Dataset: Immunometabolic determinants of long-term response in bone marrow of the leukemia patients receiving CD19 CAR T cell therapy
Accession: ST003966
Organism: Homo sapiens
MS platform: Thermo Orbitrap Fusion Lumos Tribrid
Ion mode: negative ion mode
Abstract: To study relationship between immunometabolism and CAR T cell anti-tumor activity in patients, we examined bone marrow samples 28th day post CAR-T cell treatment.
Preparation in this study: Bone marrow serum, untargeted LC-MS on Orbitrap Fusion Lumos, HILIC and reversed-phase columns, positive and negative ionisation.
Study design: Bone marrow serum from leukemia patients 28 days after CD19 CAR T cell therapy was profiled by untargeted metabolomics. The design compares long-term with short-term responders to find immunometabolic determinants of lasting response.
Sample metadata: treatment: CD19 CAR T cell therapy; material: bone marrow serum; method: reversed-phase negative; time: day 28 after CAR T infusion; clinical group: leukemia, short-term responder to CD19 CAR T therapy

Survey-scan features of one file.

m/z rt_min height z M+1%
773.2719 6.40 6.9e5 2 84
768.7641 6.40 6.1e5 2 85
761.2827 6.40 6.1e5 2 124
781.2793 6.40 4.5e5 2 83
1463.6401 6.40 2.6e5 1 85
784.2641 6.40 2.2e5 2 53
780.2597 6.40 2.0e5 - -
145.0619 6.42 5.2e5 - -
131.0713 6.42 2.2e5 - -
331.0914 6.43 5.5e5 - -
417.0424 6.43 1.7e5 - -
261.0074 6.48 1.0e6 1 10
469.2096 6.48 5.8e5 - -
678.2934 6.48 2.8e5 2 59
397.1717 6.49 8.5e5 - -
207.9311 6.49 6.6e5 - -
225.8974 6.49 4.1e5 - -
837.7827 6.50 8.5e5 2 75
833.2748 6.50 7.5e5 2 107
828.8003 6.50 4.9e5 2 80
825.7931 6.50 3.6e5 2 85
848.7738 6.50 3.3e5 2 88
844.2656 6.50 2.7e5 2 121
839.7896 6.50 2.4e5 - -
836.7843 6.50 2.2e5 2 106
178.2971 6.50 2.1e5 - -
414.0983 6.50 1.9e5 - -
185.0390 6.50 1.7e5 - -
478.1986 6.51 1.9e5 - -
285.9085 6.53 1.9e5 - -
241.1195 6.54 5.9e5 - -
771.3005 6.54 3.7e5 2 85
463.2180 6.54 2.7e5 - -
277.1556 6.55 4.0e5 - -
496.0647 6.55 6.4e5 1 18
536.0101 6.55 2.0e5 - -
572.9997 6.55 1.8e5 - -
258.9918 6.56 5.0e5 - -
757.8303 6.57 7.9e5 2 83
121.0295 6.57 7.2e5 1 8
215.8685 6.58 3.4e5 - -
275.0231 6.58 2.1e5 - -
273.0074 6.59 3.7e5 - -
162.9825 6.59 2.8e5 - -
207.8367 6.59 2.5e5 - -
265.8509 6.59 2.0e5 - -
215.0924 6.60 4.9e5 1 11
544.2032 6.60 2.8e5 2 85
125.8732 6.60 1.7e5 - -
1089.4128 6.60 1.7e5 1 54
282.9937 6.61 1.0e6 1 10
281.1006 6.61 9.3e5 1 14
319.9837 6.61 6.8e5 1 10
259.0136 6.61 5.2e5 1 7
441.1981 6.61 4.7e5 - -
187.0144 6.61 3.5e5 - -
274.9859 6.61 2.5e5 - -
236.9884 6.61 2.2e5 - -
221.8425 6.62 3.2e5 - -
273.9781 6.62 2.3e5 - -
265.0306 6.62 2.0e5 - -
219.8455 6.63 4.8e5 - -
198.0231 6.63 3.3e5 - -
424.0436 6.63 3.1e5 - -
373.0459 6.63 2.2e5 - -
378.0377 6.63 1.7e5 - -
217.8655 6.64 2.2e5 - -
559.2520 6.65 3.6e5 - -
540.1348 6.65 1.7e5 - -
131.0714 6.66 8.5e5 - -
311.1404 6.66 6.4e5 - -
121.0444 6.66 3.8e5 - -
688.7857 6.68 5.1e5 2 74
722.3009 6.68 2.7e5 - -
908.3646 6.68 2.0e5 - -
186.1136 6.69 4.4e5 - -
774.8229 6.69 3.8e5 2 75
359.1248 6.71 2.2e5 - -
485.2242 6.71 2.0e5 - -
635.2691 6.72 6.9e5 1 31
282.9912 6.72 3.4e5 - -
280.9929 6.72 3.2e5 - -
578.2471 6.72 1.9e5 - -
563.2109 6.73 1.1e6 2 55
209.0455 6.73 4.4e5 - -
1127.4285 6.73 3.4e5 - -
352.8537 6.73 1.6e5 - -
653.2674 6.74 1.2e6 2 55
612.7458 6.74 3.1e5 2 57
239.9031 6.75 5.1e5 - -
229.8743 6.75 2.4e5 - -
243.1350 6.75 2.1e5 - -
249.0881 6.75 1.6e5 - -
837.3275 6.76 9.5e5 1 45
1112.0525 6.76 3.6e5 2 141
217.1081 6.77 1.9e5 - -
183.0299 6.78 2.0e5 - -
233.9308 6.79 2.1e5 - -
172.0980 6.81 3.2e5 - -
392.1828 6.82 4.9e5 - -
